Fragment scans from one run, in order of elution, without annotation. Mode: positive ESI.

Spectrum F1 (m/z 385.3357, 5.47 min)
strong (>30%): 268.2869 310.2999
medium (5-30%): 83.0548 93.0400 95.0567 96.0524 97.0360 97.0723 103.0223 107.0579 109.0745 111.0893 149.1102 269.2904 292.2878 293.2766 311.2983 385.3361

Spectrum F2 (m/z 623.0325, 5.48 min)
strong (>30%): 477.9860 540.0035 558.0153 623.0312
medium (5-30%): 207.1567 331.9438 351.9512 393.9641 413.9706 415.9678 455.9833 457.9778 475.9893 541.0057
weak (<5%): 269.9237 289.9318 353.9452 478.9879

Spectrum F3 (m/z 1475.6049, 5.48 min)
strong (>30%): 1475.6007
medium (5-30%): 155.0469 184.0564 327.1362 329.1848 345.1459 385.3395 413.1795 1243.5234
weak (<5%): 255.1635 313.2615 427.3161 820.4955

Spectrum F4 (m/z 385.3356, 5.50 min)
strong (>30%): 268.2867 310.3000
medium (5-30%): 81.0382 83.0545 95.0564 97.0365 97.0728 103.0215 109.0738 111.0896 121.0751 149.1101 269.2900 282.3020 292.2879 293.2785 311.2988 385.3356

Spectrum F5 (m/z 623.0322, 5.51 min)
strong (>30%): 477.9854 540.0044 623.0329
medium (5-30%): 207.1571 289.9342 290.9153 331.9451 351.9510 393.9639 413.9712 415.9666 455.9836 457.9795 475.9909 541.0067 558.0142
weak (<5%): 269.9235 605.2404

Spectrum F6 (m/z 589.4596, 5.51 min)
strong (>30%): 207.1570
medium (5-30%): 119.0593 147.0935 173.1123 175.1264 189.1451 208.1602 571.4474 587.3686 589.4619
weak (<5%): 107.0596 145.0769 149.1125 153.1055 171.0967 177.1430 207.1221 339.2635

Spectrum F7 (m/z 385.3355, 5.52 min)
strong (>30%): 268.2866 310.3005
medium (5-30%): 83.0549 95.0563 96.0522 97.0362 97.0724 103.0222 107.0579 109.0746 123.0908 149.1098 269.2899 282.3034 292.2881 293.2845 311.2993 385.3338

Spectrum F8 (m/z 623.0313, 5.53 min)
strong (>30%): 477.9854 540.0039 623.0317
medium (5-30%): 289.9301 331.9442 351.9508 393.9639 413.9712 415.9668 455.9835 457.9814 475.9891 541.0033 558.0148
weak (<5%): 207.1570 290.9136 353.9476 373.9586

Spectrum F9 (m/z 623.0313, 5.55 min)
strong (>30%): 477.9850 540.0040 623.0319
medium (5-30%): 269.9227 331.9434 351.9523 373.9572 393.9633 413.9712 415.9657 455.9825 457.9788 475.9889 541.0060 558.0137
weak (<5%): 207.1554 287.9338 289.9309

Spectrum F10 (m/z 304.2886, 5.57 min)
strong (>30%): 304.2887
medium (5-30%): 80.0176
weak (<5%): 95.0588 131.0633 133.0761 134.0800 161.1108 173.1150 302.2954

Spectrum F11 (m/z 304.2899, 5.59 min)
strong (>30%): 304.2889
medium (5-30%): 80.0183 302.2946
weak (<5%): 81.0234 93.0425 109.0728 117.0441 131.0590 133.0751 134.0793 147.0925 157.0760 161.1088 177.1065

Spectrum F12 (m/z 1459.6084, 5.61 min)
strong (>30%): 1459.6072
weak (<5%): 155.0486 281.0883 367.1289 453.1685 539.2080 625.2495 685.2708 711.2849 771.3158 797.3257 857.3504 883.3629 884.3676 943.3843 969.3978 1029.4213 1055.4292

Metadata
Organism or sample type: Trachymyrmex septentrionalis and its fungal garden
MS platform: impact HD
Study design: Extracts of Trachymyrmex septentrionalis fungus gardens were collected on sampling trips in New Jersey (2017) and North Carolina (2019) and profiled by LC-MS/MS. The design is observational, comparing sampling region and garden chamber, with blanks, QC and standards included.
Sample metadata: latitude and longitude as deposited: 39.71 N, 74.66 W; material: fungus garden; extract: dichloromethane:methanol 2:1; chamber: bottom
Project: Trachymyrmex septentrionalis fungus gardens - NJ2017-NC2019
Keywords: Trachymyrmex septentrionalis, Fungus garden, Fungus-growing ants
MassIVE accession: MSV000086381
